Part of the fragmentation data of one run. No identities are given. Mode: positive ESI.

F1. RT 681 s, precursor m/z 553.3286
[
{107.0846, 2%}
{158.9595, 3%}
{226.9471, 5%}
{253.2127, 2%}
{310.3016, 2%}
{311.3023, 2%}
{362.9207, 2%}
{385.1579, 2%}
{441.2153, 4%}
{477.4718, 2%}
{488.7895, 3%}
{497.2771, 100%}
{498.2812, 36%}
{498.3589, 2%}
{499.0473, 2%}
{499.2863, 9%}
{508.5470, 6%}
{515.2817, 3%}
{534.5453, 3%}
{550.6163, 13%}
{551.6299, 7%}
]

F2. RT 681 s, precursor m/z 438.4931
[
{51.9544, 52%}
{214.2481, 100%}
{226.9440, 58%}
{235.1302, 57%}
{242.9215, 53%}
{270.3206, 57%}
{371.1600, 39%}
{376.8114, 48%}
]

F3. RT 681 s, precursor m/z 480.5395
[
{144.1405, 82%}
{158.9602, 57%}
{180.0835, 61%}
{228.2682, 52%}
{257.2989, 63%}
{270.3164, 100%}
{278.1443, 66%}
{366.9054, 60%}
{413.2194, 67%}
{438.4101, 81%}
{441.1315, 64%}
{441.2486, 57%}
{441.3014, 45%}
{464.2990, 61%}
{478.4814, 64%}
{478.7775, 58%}
]

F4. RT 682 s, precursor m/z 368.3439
[
{130.0848, 7%}
{158.9631, 5%}
{172.1156, 5%}
{184.8885, 6%}
{191.1216, 6%}
{281.2973, 5%}
{282.3142, 72%}
{282.8082, 5%}
{283.3161, 19%}
{292.2307, 5%}
{308.3304, 22%}
{309.3403, 10%}
{313.3280, 4%}
{326.3412, 56%}
{326.3861, 5%}
{327.3520, 10%}
{329.2432, 5%}
{350.9489, 5%}
{366.3764, 5%}
{368.3493, 100%}
]

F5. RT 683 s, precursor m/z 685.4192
[
{136.0262, 41%}
{158.9770, 100%}
{177.1233, 54%}
{218.9091, 41%}
{226.9482, 68%}
{233.0903, 53%}
{287.1459, 48%}
{346.7778, 53%}
{351.0310, 43%}
{354.8037, 51%}
{362.9258, 41%}
{379.0100, 54%}
{389.8391, 44%}
{431.3343, 69%}
{526.5764, 45%}
{541.8074, 46%}
{549.9034, 47%}
{569.3441, 46%}
{619.3315, 43%}
{628.4991, 51%}
{634.8773, 47%}
{647.8670, 40%}
{670.8704, 45%}
{683.4247, 34%}
{683.6390, 52%}
]

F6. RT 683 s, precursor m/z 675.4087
[
{135.0807, 54%}
{146.1118, 31%}
{200.9476, 34%}
{226.9549, 100%}
{252.8840, 32%}
{292.2988, 26%}
{363.9194, 26%}
{403.9469, 39%}
{410.3970, 31%}
{430.9254, 20%}
{437.1617, 28%}
{439.2032, 40%}
{472.9280, 30%}
{523.6118, 37%}
{543.3519, 25%}
{672.6229, 76%}
{672.7156, 29%}
{673.5797, 42%}
{673.6256, 26%}
]

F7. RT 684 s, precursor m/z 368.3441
[
{184.8948, 3%}
{252.8695, 2%}
{282.3161, 100%}
{283.3171, 15%}
{284.3229, 3%}
{298.3058, 3%}
{301.2060, 3%}
{308.3305, 15%}
{309.3339, 2%}
{312.3206, 5%}
{326.3415, 55%}
{327.3445, 16%}
]

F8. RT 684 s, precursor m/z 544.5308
[
{158.9679, 61%}
{162.9424, 79%}
{170.9684, 63%}
{178.9822, 63%}
{184.8910, 63%}
{226.9516, 65%}
{243.9092, 72%}
{269.9601, 81%}
{365.4508, 74%}
{497.3877, 67%}
{541.5659, 70%}
{542.4852, 63%}
{542.5690, 100%}
]

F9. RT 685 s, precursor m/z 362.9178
[
{90.9732, 3%}
{116.0558, 3%}
{158.0132, 2%}
{158.9631, 78%}
{171.0204, 3%}
{180.9660, 4%}
{226.9511, 100%}
{230.0973, 3%}
{251.2088, 4%}
{278.9716, 3%}
{282.8613, 3%}
{293.1053, 5%}
{294.9381, 3%}
{305.7063, 3%}
{329.1674, 3%}
{340.4167, 4%}
{349.3506, 3%}
{350.7694, 3%}
{360.2433, 6%}
{360.3244, 3%}
{361.1433, 5%}
{361.2038, 5%}
]

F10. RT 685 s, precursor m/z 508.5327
[
{172.1153, 14%}
{184.8855, 19%}
{201.2035, 15%}
{226.9453, 36%}
{254.2746, 15%}
{256.2636, 100%}
{257.2615, 36%}
{270.3150, 31%}
{284.2948, 42%}
{284.3260, 15%}
{285.2956, 21%}
{286.2928, 15%}
{298.3093, 14%}
{321.7991, 14%}
{340.3506, 12%}
{362.9209, 20%}
{399.1402, 16%}
{401.8448, 14%}
{419.2253, 15%}
{442.3072, 15%}
{442.8767, 13%}
{465.5481, 16%}
{470.3185, 14%}
{471.1131, 20%}
{472.2500, 13%}
{505.2695, 13%}
{506.4155, 14%}
{506.5357, 14%}
]

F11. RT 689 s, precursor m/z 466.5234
[
{226.9511, 100%}
{228.9521, 92%}
{296.3249, 61%}
{390.0674, 62%}
{437.3412, 59%}
{451.8024, 59%}
{463.3060, 64%}
{463.4602, 59%}
{464.5132, 100%}
{464.9998, 57%}
]

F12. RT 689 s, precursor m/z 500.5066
[
{90.9773, 5%}
{91.0000, 8%}
{94.9515, 8%}
{158.9636, 16%}
{184.8911, 9%}
{185.8887, 7%}
{226.9522, 100%}
{227.0808, 6%}
{227.9570, 12%}
{228.9611, 6%}
{230.9925, 6%}
{258.2740, 5%}
{275.1227, 6%}
{294.9362, 6%}
{316.7853, 5%}
{322.8649, 6%}
{355.1041, 7%}
{362.9298, 28%}
{363.9256, 5%}
{368.2274, 5%}
{430.9117, 7%}
{435.1005, 5%}
{466.8042, 6%}
{480.3438, 6%}
{497.3208, 7%}
{497.5697, 6%}
{498.5173, 5%}
{498.5625, 7%}
]

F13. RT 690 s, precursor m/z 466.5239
[
{158.9581, 37%}
{180.0869, 31%}
{216.9174, 35%}
{226.2498, 32%}
{226.9499, 77%}
{227.9574, 46%}
{230.9080, 34%}
{252.8889, 52%}
{328.9628, 31%}
{342.7096, 42%}
{353.2735, 36%}
{362.9221, 100%}
{383.7216, 40%}
{424.3523, 34%}
{438.2452, 31%}
{464.4711, 27%}
{464.5150, 24%}
{464.6697, 36%}
{464.7770, 34%}
]

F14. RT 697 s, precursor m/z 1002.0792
[
{144.0069, 7%}
{216.9198, 7%}
{226.9518, 55%}
{268.9342, 7%}
{290.8880, 6%}
{324.9454, 7%}
{362.9237, 6%}
{406.8398, 7%}
{430.9174, 18%}
{436.2420, 6%}
{447.8965, 6%}
{458.2975, 6%}
{463.8107, 7%}
{494.5657, 100%}
{495.5684, 63%}
{508.5398, 17%}
{556.8845, 7%}
{566.8890, 8%}
{650.5237, 6%}
{680.2383, 7%}
{702.8569, 10%}
{728.7905, 10%}
{770.8593, 6%}
{838.8338, 13%}
{920.3636, 6%}
{923.7664, 8%}
{933.7688, 7%}
{949.2568, 7%}
]

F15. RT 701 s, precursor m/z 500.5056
[
{66.0125, 6%}
{158.9630, 11%}
{184.8878, 11%}
{226.9505, 100%}
{252.8768, 6%}
{294.3226, 7%}
{294.9346, 9%}
{320.8654, 6%}
{335.9799, 6%}
{362.9240, 12%}
{375.8109, 8%}
{388.8502, 12%}
{430.9146, 8%}
{431.9283, 7%}
{456.8302, 6%}
{457.1169, 6%}
{463.4025, 6%}
{467.2968, 6%}
{481.0224, 6%}
{495.5721, 4%}
{496.5909, 11%}
{497.3230, 6%}
{497.5405, 12%}
{497.5760, 34%}
{497.8513, 7%}
{498.5109, 4%}
{498.8955, 6%}
]

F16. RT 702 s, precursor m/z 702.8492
[
{135.0020, 6%}
{158.9613, 29%}
{158.9931, 11%}
{226.9509, 100%}
{227.9606, 7%}
{241.1012, 7%}
{294.9345, 7%}
{303.1506, 8%}
{312.9774, 6%}
{354.8635, 7%}
{362.9310, 19%}
{428.9274, 7%}
{430.9142, 79%}
{431.9135, 12%}
{434.8548, 8%}
{435.1703, 7%}
{495.5726, 7%}
{498.9035, 10%}
{510.5586, 7%}
{513.0126, 7%}
{566.4267, 7%}
{566.8846, 14%}
{620.4858, 9%}
{631.5712, 7%}
{634.8692, 11%}
{698.9815, 7%}
{699.7552, 10%}
{700.6788, 8%}
]

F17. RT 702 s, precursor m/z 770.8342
[
{107.0848, 8%}
{147.1119, 7%}
{151.0781, 10%}
{158.9638, 44%}
{194.0854, 10%}
{226.9507, 100%}
{227.9679, 7%}
{242.9280, 8%}
{263.1246, 11%}
{263.1493, 9%}
{319.1627, 10%}
{362.9295, 23%}
{418.0244, 8%}
{422.8769, 8%}
{430.9145, 27%}
{432.9123, 10%}
{473.0597, 8%}
{498.9016, 41%}
{498.9636, 8%}
{500.0223, 8%}
{566.8858, 19%}
{567.7775, 10%}
{567.8866, 8%}
{621.4133, 11%}
{631.8264, 8%}
{634.8773, 23%}
{702.8599, 11%}
{703.5935, 8%}
]

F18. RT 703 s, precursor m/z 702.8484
[
{133.0869, 4%}
{158.9643, 21%}
{226.9503, 59%}
{227.9507, 3%}
{265.9558, 3%}
{294.9390, 7%}
{339.0851, 3%}
{352.1389, 4%}
{362.9248, 24%}
{363.9324, 4%}
{430.9153, 100%}
{431.9192, 10%}
{443.3252, 3%}
{483.3180, 4%}
{498.9026, 23%}
{499.8994, 6%}
{522.5949, 3%}
{566.8865, 24%}
{567.8891, 14%}
{568.8990, 4%}
{634.8796, 8%}
{636.8942, 5%}
{681.5471, 4%}
{692.8379, 3%}
{699.0027, 4%}
{699.5889, 4%}
{699.7508, 7%}
{700.6348, 5%}
]

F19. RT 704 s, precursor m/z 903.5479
[
{226.9514, 100%}
{227.9561, 8%}
{243.9372, 8%}
{261.1928, 9%}
{294.9455, 8%}
{362.9277, 29%}
{400.3541, 9%}
{430.9114, 20%}
{473.8693, 9%}
{498.8833, 10%}
{519.2071, 9%}
{520.2447, 9%}
{559.2348, 9%}
{561.2323, 9%}
{566.8836, 17%}
{576.2692, 8%}
{610.2748, 9%}
{620.2772, 8%}
{623.2928, 13%}
{634.8707, 36%}
{667.8159, 9%}
{702.8648, 21%}
{763.7352, 9%}
{770.8533, 16%}
{805.3374, 9%}
{855.9033, 9%}
{899.5947, 8%}
{901.5272, 8%}
]

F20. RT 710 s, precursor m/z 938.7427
[
{146.9640, 9%}
{158.9653, 17%}
{216.9395, 8%}
{226.9501, 100%}
{227.9500, 19%}
{239.2217, 8%}
{242.9146, 8%}
{294.9353, 16%}
{336.9213, 10%}
{362.9298, 36%}
{363.8417, 8%}
{366.9005, 11%}
{430.9214, 31%}
{498.9005, 11%}
{534.0587, 8%}
{537.2141, 11%}
{566.8987, 15%}
{584.4380, 9%}
{633.4207, 8%}
{634.8839, 28%}
{636.8768, 9%}
{637.9120, 11%}
{702.8662, 14%}
{731.7856, 9%}
{770.8487, 13%}
{806.7868, 8%}
{838.8316, 10%}
{936.8730, 9%}
]

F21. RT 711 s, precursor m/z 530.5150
[
{106.9485, 5%}
{132.9947, 6%}
{158.9621, 25%}
{160.0786, 8%}
{226.9196, 12%}
{226.9504, 100%}
{228.9519, 7%}
{240.8594, 6%}
{254.1474, 5%}
{295.2383, 5%}
{362.9240, 15%}
{381.8851, 6%}
{391.0606, 5%}
{398.3602, 9%}
{404.2693, 7%}
{430.9083, 9%}
{454.4909, 7%}
{463.7964, 5%}
{464.2037, 7%}
{485.1035, 6%}
{491.3353, 6%}
{498.2897, 7%}
{502.0923, 6%}
{521.3475, 7%}
{527.4241, 6%}
{527.5475, 11%}
{528.4371, 9%}
{528.5424, 24%}
]

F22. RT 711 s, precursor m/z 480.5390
[
{110.1043, 77%}
{243.2810, 66%}
{256.3018, 71%}
{257.2940, 43%}
{265.9615, 77%}
{269.9167, 75%}
{280.0857, 71%}
{282.3257, 61%}
{418.3567, 63%}
{439.1389, 71%}
{445.2664, 73%}
{462.4557, 75%}
{477.3926, 71%}
{478.5121, 100%}
]

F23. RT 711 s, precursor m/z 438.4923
[
{243.2810, 88%}
{270.3126, 55%}
{316.1534, 73%}
{362.9314, 100%}
{366.8856, 82%}
{371.1572, 51%}
{389.8414, 84%}
]

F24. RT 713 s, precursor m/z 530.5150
[
{158.9590, 11%}
{162.0163, 12%}
{172.8629, 13%}
{195.0482, 12%}
{226.8241, 11%}
{226.9509, 100%}
{240.0790, 11%}
{294.9367, 24%}
{351.2504, 11%}
{398.3730, 13%}
{430.9108, 29%}
{482.5216, 12%}
{484.3409, 11%}
{514.5240, 10%}
{526.6439, 11%}
{527.3339, 13%}
{528.4844, 12%}
{528.5438, 32%}
]

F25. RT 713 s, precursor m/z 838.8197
[
{158.9614, 7%}
{226.8781, 6%}
{226.9508, 100%}
{227.9466, 8%}
{254.0337, 5%}
{291.1934, 4%}
{294.9380, 10%}
{297.0680, 4%}
{337.1013, 4%}
{362.9263, 10%}
{366.9017, 6%}
{388.8447, 6%}
{426.9218, 4%}
{430.9186, 17%}
{431.9207, 5%}
{445.3388, 4%}
{465.2216, 4%}
{468.8089, 5%}
{493.4785, 5%}
{498.9062, 9%}
{499.9194, 4%}
{566.8906, 18%}
{634.8806, 9%}
{702.8698, 53%}
{703.8710, 6%}
{723.5035, 5%}
{770.8408, 6%}
{775.5347, 5%}
]

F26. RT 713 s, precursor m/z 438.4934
[
{202.9889, 100%}
{216.9284, 73%}
{252.0486, 69%}
{273.1611, 77%}
{301.1436, 75%}
{341.1809, 73%}
{373.3461, 75%}
{391.3961, 67%}
{436.4163, 71%}
]

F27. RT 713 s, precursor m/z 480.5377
[
{90.9770, 63%}
{158.9653, 62%}
{174.9338, 66%}
{184.8828, 57%}
{228.2621, 66%}
{240.2703, 65%}
{254.2686, 57%}
{256.2693, 62%}
{256.3038, 54%}
{270.3099, 100%}
{276.2356, 66%}
{282.3225, 57%}
{296.3412, 80%}
{347.1813, 57%}
{392.3851, 57%}
{425.8737, 66%}
{441.3407, 57%}
{442.2904, 54%}
{477.3981, 66%}
{478.4424, 54%}
{478.4920, 57%}
{478.5304, 55%}
]

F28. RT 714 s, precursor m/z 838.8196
[
{158.9616, 28%}
{226.9497, 100%}
{227.9513, 14%}
{228.9569, 7%}
{292.9594, 7%}
{294.9358, 8%}
{362.9214, 26%}
{363.9243, 7%}
{368.8783, 7%}
{430.9121, 22%}
{432.9792, 6%}
{434.8865, 6%}
{454.8517, 7%}
{498.9053, 10%}
{566.8826, 51%}
{568.9059, 6%}
{585.7961, 6%}
{605.9341, 7%}
{634.8691, 24%}
{702.8668, 47%}
{703.8749, 8%}
{770.8578, 15%}
{771.8733, 7%}
{792.7604, 7%}
{793.0014, 6%}
{835.5538, 7%}
{836.4991, 6%}
{838.8284, 10%}
]

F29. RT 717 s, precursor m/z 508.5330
[
{172.1177, 20%}
{240.2668, 22%}
{242.2950, 24%}
{254.2821, 27%}
{256.2592, 100%}
{257.2643, 22%}
{263.1388, 28%}
{268.3040, 28%}
{271.2987, 20%}
{272.3258, 23%}
{284.2926, 48%}
{301.1259, 23%}
{306.8936, 23%}
{310.3553, 21%}
{311.9281, 27%}
{329.2536, 23%}
{339.0807, 21%}
{340.3574, 24%}
{371.1623, 24%}
{409.4164, 28%}
{450.4765, 17%}
{489.8279, 26%}
{492.5428, 15%}
{498.3445, 26%}
{505.5241, 16%}
{506.5234, 17%}
{506.5717, 17%}
]

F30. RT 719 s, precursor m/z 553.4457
[
{255.0467, 8%}
{311.3137, 10%}
{352.9033, 7%}
{353.0843, 8%}
{362.9182, 7%}
{414.9692, 13%}
{430.9107, 10%}
{434.8750, 7%}
{435.2528, 9%}
{464.5215, 7%}
{493.5669, 9%}
{508.5439, 11%}
{509.5453, 10%}
{511.5614, 8%}
{518.8350, 8%}
{520.3140, 7%}
{520.5728, 7%}
{520.8271, 11%}
{523.2510, 10%}
{550.4930, 9%}
{550.5794, 17%}
{550.6227, 32%}
{551.3502, 9%}
{551.5408, 8%}
{551.6306, 10%}
{551.7522, 7%}
{551.8224, 7%}
{553.4529, 100%}
]

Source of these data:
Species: Cyanobacteria
MS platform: maXis
Preparation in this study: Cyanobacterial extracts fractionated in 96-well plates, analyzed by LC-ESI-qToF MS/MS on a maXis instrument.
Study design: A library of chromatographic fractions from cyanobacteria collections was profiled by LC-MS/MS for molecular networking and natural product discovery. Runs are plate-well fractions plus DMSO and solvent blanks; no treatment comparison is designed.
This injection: method: LC-ESI-qToF MS/MS, maXis
Data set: Cyanobacteria
